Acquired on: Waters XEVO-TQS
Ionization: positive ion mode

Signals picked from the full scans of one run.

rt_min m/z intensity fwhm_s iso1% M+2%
16.19 105.052 6.8e6 180 - -
16.19 349.991 6.7e6 47 - -
16.19 104.988 6.7e6 139 - -
16.19 119.650 6.1e6 89 - -
16.19 349.735 5.8e6 57 - -
16.19 348.711 5.4e6 44 - -
16.19 104.732 5.3e6 63 - -
16.19 312.094 5.1e6 35 - -
16.19 201.342 5.0e6 44 - -
16.19 346.791 4.7e6 28 - -
16.24 349.863 7.0e6 85 - -
16.24 226.630 6.0e6 177 - -
16.24 202.878 5.6e6 28 - -
16.24 185.336 5.5e6 57 - -
16.24 348.775 5.5e6 41 - -
16.24 312.158 5.1e6 22 - -
16.24 142.314 5.0e6 44 - -
16.24 347.431 4.9e6 41 - -
16.24 350.439 4.3e6 41 - -
16.29 345.702 7.3e6 92 - -
16.29 187.065 6.5e6 133 - -
16.29 350.824 6.5e6 190 - -
16.29 227.270 5.5e6 60 - -
16.29 348.903 5.5e6 60 - -
16.29 205.759 5.4e6 89 - -
16.29 227.846 5.1e6 44 - -
16.29 202.942 4.8e6 44 - -
16.29 201.662 4.5e6 28 - -
16.35 141.610 7.0e6 221 - -
16.35 162.481 6.9e6 63 - -
16.35 141.545 6.4e6 19 - -
16.35 349.927 5.4e6 92 - -
16.35 345.574 5.1e6 35 - -
16.35 347.495 5.1e6 22 - -
16.35 349.031 5.1e6 54 - -
16.35 223.941 4.4e6 32 - -
16.35 352.936 4.4e6 16 - -
16.40 346.086 7.0e6 269 - -
16.40 165.362 6.5e6 82 - -
16.40 347.879 6.4e6 92 - -
16.40 209.344 6.0e6 130 - -
16.40 350.503 5.5e6 66 - -
16.40 205.823 5.5e6 51 - -
16.40 200.509 5.2e6 51 - -
16.40 352.744 5.1e6 44 - -
16.40 279.061 4.9e6 66 - -
16.40 332.643 4.6e6 32 - -
16.40 347.559 4.6e6 32 - -
16.45 119.714 7.3e6 130 - -
16.45 345.894 6.7e6 120 - -
16.45 347.623 6.6e6 66 - -
16.45 181.431 6.5e6 174 - -
16.45 224.581 6.2e6 70 - -
16.45 154.670 6.1e6 108 - -
16.45 349.607 5.9e6 101 - -
16.45 348.839 5.7e6 89 - -
16.45 104.668 5.5e6 25 - -
16.45 347.687 5.4e6 92 - -
16.45 349.671 5.1e6 57 - -
16.50 345.638 6.5e6 54 - -
16.50 105.116 6.5e6 177 - -
16.50 206.463 6.3e6 108 - -
16.50 350.567 5.8e6 114 - -
16.50 205.439 5.1e6 76 - -
16.50 224.005 4.4e6 28 - -
16.56 104.860 6.8e6 180 - -
16.56 163.377 6.4e6 177 - -
16.56 104.796 6.2e6 155 - -
16.56 146.987 4.3e6 47 - -
16.61 226.694 7.3e6 142 - -
16.61 169.203 6.4e6 54 - -
16.61 347.943 6.3e6 104 - -
16.61 209.536 6.1e6 63 - -
16.61 349.095 5.1e6 54 - -
16.61 211.585 4.8e6 38 - -
16.66 168.819 6.8e6 285 - -
16.66 201.726 5.5e6 79 - -
16.66 352.808 4.7e6 22 - -
16.72 347.815 5.6e6 70 - -
16.72 368.108 5.6e6 13 - -
16.72 208.384 4.9e6 25 - -
16.77 121.570 6.1e6 32 - -
16.77 184.376 6.0e6 44 - -
16.77 348.007 5.1e6 57 - -
16.82 350.760 6.6e6 171 - -
16.82 168.435 5.5e6 38 - -
16.82 185.465 4.3e6 19 - -
16.87 183.352 6.7e6 329 - -
16.87 225.285 6.4e6 114 - -
16.87 345.638 6.0e6 95 - -
16.87 346.150 5.9e6 82 - -
16.87 312.286 5.4e6 38 - -
16.87 346.214 4.5e6 47 - -
16.93 169.011 7.3e6 285 - -
16.93 120.226 6.3e6 206 - -
16.93 351.080 5.9e6 82 - -
16.93 154.734 5.5e6 120 - -
16.93 351.144 5.2e6 89 - -
16.93 312.030 4.9e6 47 - -
16.93 206.271 4.8e6 25 - -
16.93 150.189 4.3e6 28 - -
16.98 181.367 5.0e6 25 - -
17.03 164.465 6.9e6 193 - -
17.03 205.951 6.5e6 174 - -
17.03 186.297 6.1e6 152 - -
17.08 311.710 4.9e6 38 - -
17.14 168.691 6.4e6 146 - -
17.14 206.143 5.8e6 180 - -
17.19 211.649 6.1e6 152 - -
17.19 104.732 5.9e6 70 - -
17.19 104.924 5.9e6 139 - -
17.19 123.555 4.5e6 28 - -
17.24 311.774 5.5e6 54 - -
17.24 202.302 5.2e6 47 - -
17.24 368.044 4.9e6 22 - -
17.30 350.695 6.4e6 136 - -
17.30 170.996 5.0e6 38 - -
17.35 227.782 6.4e6 127 - -
17.35 199.997 4.8e6 47 - -
17.35 279.253 4.4e6 25 - -
17.40 246.668 7.3e6 221 - -
17.40 205.759 6.8e6 25 - -
17.40 202.942 5.8e6 85 - -
17.40 224.581 4.6e6 44 - -
17.45 183.416 5.7e6 38 - -
17.45 345.702 5.2e6 22 - -
17.45 227.718 5.1e6 22 - -
17.45 171.188 4.6e6 13 - -
17.51 246.732 6.8e6 221 - -
17.51 186.745 6.2e6 123 - -
17.51 312.286 5.0e6 22 - -
17.56 181.367 6.3e6 63 - -
17.56 224.069 5.0e6 51 - -
17.56 353.000 4.7e6 13 - -
17.61 169.075 6.2e6 171 - -
17.66 206.079 7.2e6 158 - -
17.66 203.070 6.0e6 41 - -
17.66 146.987 5.3e6 32 - -
17.66 204.095 5.0e6 66 - -
17.66 124.771 4.2e6 19 - -
17.72 367.916 6.4e6 28 - -
17.72 211.329 5.7e6 57 - -
17.72 368.172 5.4e6 32 - -
17.77 154.798 6.7e6 146 - -
17.77 187.193 5.6e6 114 - -
17.77 168.627 5.5e6 120 - -
17.77 348.007 4.9e6 13 - -
17.77 185.336 4.3e6 25 - -
17.82 165.362 5.3e6 60 - -
17.82 333.219 5.1e6 19 - -
17.82 204.030 4.2e6 25 - -
17.88 212.225 6.7e6 111 - -
17.88 186.681 5.3e6 32 - -
17.88 132.070 5.1e6 54 - -
17.88 227.654 4.9e6 22 - -
17.93 205.695 6.3e6 127 - -
17.93 206.207 5.4e6 158 - -
17.93 206.271 4.1e6 19 - -
18.03 227.270 5.4e6 92 - -
18.03 105.180 5.1e6 38 - -
18.09 206.463 6.6e6 44 - -
18.09 149.676 5.6e6 130 - -
18.09 154.734 5.4e6 28 - -
18.09 202.302 5.0e6 51 - -
18.14 187.129 6.1e6 158 - -
18.14 311.710 4.7e6 13 - -
18.14 184.376 4.6e6 32 - -
18.19 225.285 5.1e6 63 - -
18.19 199.805 4.5e6 28 - -
18.24 279.061 6.6e6 184 - -
18.24 104.924 4.3e6 44 - -
18.30 149.740 7.3e6 206 - -
18.30 132.006 5.6e6 168 - -
18.30 124.771 5.6e6 16 - -
18.30 224.133 4.4e6 35 - -
18.35 186.937 6.6e6 231 - -
18.35 209.344 4.9e6 32 - -
18.40 332.643 6.6e6 136 - -
18.40 144.555 6.1e6 41 - -
18.40 150.381 5.3e6 85 - -
18.40 368.108 4.6e6 28 - -
18.46 184.440 6.0e6 183 - -
18.46 350.439 4.4e6 28 - -
18.51 224.581 4.3e6 51 - -
18.56 223.941 5.3e6 28 - -
18.61 227.206 6.4e6 183 - -
18.61 168.691 6.0e6 63 - -
18.61 226.694 5.9e6 41 - -
18.61 225.605 4.6e6 25 - -
18.61 210.304 4.4e6 22 - -
18.67 186.617 5.0e6 35 - -
18.77 125.028 6.6e6 165 - -
18.77 278.933 5.6e6 120 - -
18.77 132.326 5.1e6 35 - -
18.77 346.150 4.5e6 19 - -
18.77 155.246 4.5e6 38 - -
18.82 278.997 6.3e6 171 - -
18.82 311.774 5.6e6 73 - -
18.82 345.830 5.1e6 32 - -
18.88 212.225 6.5e6 127 - -
18.88 132.070 5.8e6 54 - -
18.88 202.302 5.3e6 51 - -
18.88 132.198 5.2e6 76 - -
18.88 252.301 5.1e6 35 - -
18.88 154.734 4.3e6 19 - -
18.93 312.286 6.4e6 57 - -
18.93 181.431 4.9e6 32 - -
18.93 261.008 4.9e6 32 - -
18.98 154.670 4.3e6 28 - -
19.04 136.616 6.5e6 57 - -
19.04 132.134 5.7e6 76 - -
19.04 350.760 5.6e6 51 - -
19.09 124.964 6.7e6 146 - -
19.09 203.070 6.0e6 35 - -
19.09 246.604 5.2e6 161 - -
19.09 279.317 4.8e6 35 - -
19.19 186.745 6.0e6 41 - -
19.19 210.304 6.0e6 123 - -
19.19 155.182 5.7e6 63 - -
19.19 200.061 5.4e6 108 - -
19.19 207.424 5.3e6 70 - -
19.19 203.006 5.1e6 28 - -
19.25 367.916 5.1e6 54 - -
19.25 105.180 4.4e6 25 - -
19.30 125.156 7.2e6 259 - -
19.35 278.805 5.8e6 177 - -
19.35 211.329 5.5e6 76 - -
19.35 351.016 5.4e6 47 - -
19.35 119.714 5.3e6 44 - -
19.35 278.741 5.1e6 63 - -
19.35 278.869 5.1e6 92 - -
19.40 225.285 5.0e6 28 - -
19.40 247.372 4.7e6 32 - -
19.46 252.301 5.2e6 25 - -
19.51 125.092 7.4e6 168 - -
19.51 224.133 4.5e6 32 - -
19.56 224.069 5.9e6 28 - -
19.56 338.276 4.8e6 13 - -
19.62 226.309 6.9e6 92 - -
19.62 125.284 6.6e6 51 - -
19.62 332.643 5.5e6 32 - -
19.67 150.317 7.3e6 203 - -
19.67 137.384 6.6e6 66 - -
19.67 345.830 5.8e6 22 - -
19.67 146.987 5.6e6 70 - -
19.67 368.044 5.0e6 22 - -
19.72 210.497 5.3e6 16 - -
19.72 226.373 5.2e6 28 - -
19.77 225.669 6.4e6 259 - -
19.77 346.214 4.8e6 47 - -
19.77 155.246 4.4e6 22 - -
19.83 125.220 6.3e6 161 - -
19.83 205.951 5.4e6 41 - -
19.88 163.377 6.4e6 66 - -
19.88 124.900 5.8e6 149 - -
19.93 185.336 5.2e6 32 - -
19.98 252.301 6.3e6 22 - -
19.98 200.061 5.0e6 19 - -
20.04 144.555 5.7e6 76 - -
20.04 203.006 4.4e6 28 - -
20.09 346.150 5.3e6 19 - -
20.14 201.662 5.5e6 101 - -
20.20 251.597 6.9e6 63 - -
20.20 199.933 6.6e6 79 - -
20.20 227.718 5.8e6 114 - -
20.20 120.226 5.0e6 22 - -
20.25 154.798 6.4e6 98 - -
20.25 136.616 5.0e6 25 - -
20.25 168.435 4.3e6 19 - -
20.35 199.805 5.5e6 22 - -
20.41 368.044 6.1e6 41 - -
20.41 158.319 5.9e6 19 - -
20.46 224.069 6.3e6 19 - -
20.46 187.193 6.1e6 47 - -
20.46 155.182 5.7e6 57 - -
20.51 122.339 7.0e6 51 - -
20.51 200.061 5.4e6 28 - -
20.56 225.669 6.8e6 22 - -
20.56 119.650 6.8e6 19 - -
20.67 347.687 6.2e6 25 - -
20.67 210.497 6.0e6 22 - -
20.72 223.941 7.2e6 28 - -
20.72 311.774 6.7e6 108 - -
20.78 227.654 7.1e6 51 - -
20.78 199.997 6.1e6 92 - -
20.83 206.207 6.9e6 51 - -
20.93 367.916 6.5e6 41 - -
21.04 228.230 6.8e6 256 - -
21.04 199.869 6.7e6 41 - -
21.04 225.605 6.6e6 38 - -
21.04 145.259 6.1e6 294 - -
21.09 211.713 7.3e6 465 - -
21.09 247.116 7.0e6 19 - -
21.09 247.180 6.0e6 22 - -
21.14 367.980 7.2e6 89 - -
21.14 185.336 6.6e6 44 - -
21.14 205.951 6.5e6 54 - -
21.14 200.125 6.4e6 54 - -
21.14 169.203 5.8e6 82 - -
21.20 206.143 6.4e6 47 - -
21.20 224.005 5.9e6 25 - -
21.30 351.144 6.4e6 60 - -
21.36 186.297 7.3e6 60 - -
21.41 352.744 7.0e6 25 - -
21.41 105.180 6.5e6 54 - -
21.41 210.304 6.3e6 32 - -
21.46 226.630 7.3e6 79 - -
21.46 200.189 6.5e6 35 - -
21.46 348.711 6.3e6 19 - -
21.46 199.933 6.3e6 25 - -
21.46 367.788 5.4e6 28 - -
21.51 311.838 7.1e6 206 - -
21.51 200.061 6.8e6 35 - -
21.57 348.647 6.3e6 32 - -
21.67 227.270 7.2e6 184 - -
21.67 165.362 7.1e6 76 - -
21.67 186.745 6.9e6 133 - -
21.78 205.823 6.9e6 73 - -
21.78 160.112 6.8e6 35 - -
21.83 367.852 6.4e6 22 - -
22.04 211.329 7.0e6 104 - -
22.04 368.108 5.9e6 16 - -
22.09 202.878 6.7e6 44 - -
22.15 159.792 7.3e6 41 - -
22.15 202.238 7.1e6 358 - -
22.25 226.566 7.1e6 25 - -
22.25 199.933 6.8e6 32 - -
22.30 351.912 6.8e6 57 - -
22.36 201.662 6.7e6 92 - -
22.41 345.382 7.3e6 25 - -
22.41 208.448 7.2e6 22 - -
22.41 159.600 7.2e6 41 - -
22.52 368.172 6.7e6 28 - -
22.57 352.744 7.3e6 47 - -
22.57 367.980 7.2e6 19 - -
22.57 351.592 6.0e6 25 - -
22.62 225.669 7.0e6 35 - -
22.73 205.439 7.0e6 22 - -
22.73 351.656 6.9e6 76 - -
22.78 202.238 7.2e6 25 - -
22.78 351.528 6.8e6 32 - -
22.83 252.301 6.5e6 19 - -
22.94 352.040 6.6e6 38 - -
22.99 348.583 7.1e6 19 - -
22.99 155.246 6.7e6 101 - -
23.04 227.846 7.3e6 101 - -
23.04 212.225 7.1e6 51 - -
23.10 186.617 5.8e6 25 - -
23.25 160.176 6.4e6 38 - -
23.36 350.439 7.0e6 70 - -
23.36 210.497 6.1e6 22 - -
23.36 185.465 6.0e6 32 - -
23.41 119.586 7.0e6 47 - -
23.41 224.005 6.6e6 32 - -
23.41 203.070 5.9e6 22 - -
23.46 205.951 7.3e6 127 - -
23.52 206.143 7.0e6 51 - -
23.78 352.936 7.1e6 38 - -
23.83 199.421 6.5e6 25 - -
23.89 168.691 7.3e6 35 - -
23.89 351.592 6.7e6 41 - -
23.99 348.583 6.8e6 13 - -
24.10 386.800 6.3e6 25 - -
24.10 202.878 5.8e6 22 - -
24.15 351.528 7.1e6 32 - -
24.15 367.403 5.4e6 25 - -
24.20 226.245 6.6e6 41 - -
24.36 368.684 6.8e6 22 - -
24.47 59.210 6.7e6 25 - -
24.52 161.969 6.2e6 16 - -
24.57 199.421 6.6e6 25 - -
24.73 350.439 6.5e6 19 - -
